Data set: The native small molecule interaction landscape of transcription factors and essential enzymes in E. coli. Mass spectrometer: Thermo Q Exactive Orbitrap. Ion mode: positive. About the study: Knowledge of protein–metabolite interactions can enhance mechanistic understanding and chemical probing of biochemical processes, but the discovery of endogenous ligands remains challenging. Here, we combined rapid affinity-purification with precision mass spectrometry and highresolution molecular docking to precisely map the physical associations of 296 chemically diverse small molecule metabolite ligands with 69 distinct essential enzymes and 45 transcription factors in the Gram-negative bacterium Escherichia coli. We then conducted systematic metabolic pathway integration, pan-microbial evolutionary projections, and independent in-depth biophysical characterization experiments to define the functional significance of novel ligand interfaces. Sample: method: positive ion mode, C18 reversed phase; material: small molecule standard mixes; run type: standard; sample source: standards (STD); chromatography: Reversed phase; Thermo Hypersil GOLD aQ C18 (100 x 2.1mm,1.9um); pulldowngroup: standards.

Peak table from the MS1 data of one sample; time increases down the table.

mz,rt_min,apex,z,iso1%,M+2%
310.208,6.44,3.0e4,-,-,-
205.122,6.44,2.9e4,-,-,-
381.317,6.46,3.1e5,1,26,-
379.154,6.46,1.0e5,-,-,-
399.250,6.46,5.6e4,-,-,-
431.262,6.46,4.8e4,-,-,-
364.311,6.46,4.6e4,-,-,-
226.180,6.46,4.2e4,-,-,-
341.323,6.46,3.6e4,-,-,-
567.407,6.48,3.0e5,1,31,-
579.383,6.48,2.9e5,1,48,-
375.219,6.48,2.0e5,-,-,-
347.188,6.48,1.3e5,-,-,-
313.205,6.48,1.3e5,-,-,-
327.182,6.48,1.2e5,-,-,-
309.151,6.48,1.1e5,-,-,-
315.163,6.48,1.1e5,-,-,-
389.180,6.48,9.4e4,-,-,-
309.171,6.48,8.5e4,-,-,-
310.192,6.48,8.4e4,-,-,-
374.211,6.48,7.5e4,-,-,-
341.198,6.48,7.3e4,-,-,-
380.266,6.48,7.2e4,-,-,-
416.224,6.48,5.7e4,-,-,-
310.169,6.48,5.5e4,-,-,-
425.324,6.48,3.5e4,-,-,-
351.325,6.48,3.1e4,-,-,-
409.311,6.49,1.6e5,-,-,-
321.182,6.49,1.5e5,2,41,-
551.389,6.49,1.2e5,-,-,-
595.379,6.49,8.2e4,-,-,-
605.380,6.49,6.8e4,-,-,-
567.553,6.49,5.0e4,-,-,-
219.138,6.49,3.8e4,-,-,-
253.180,6.49,3.7e4,-,-,-
397.222,6.49,3.1e4,-,-,-
735.661,6.49,2.8e4,-,-,-
306.277,6.51,3.0e5,1,27,-
556.288,6.51,1.3e5,1,48,-
301.211,6.51,1.1e5,-,-,-
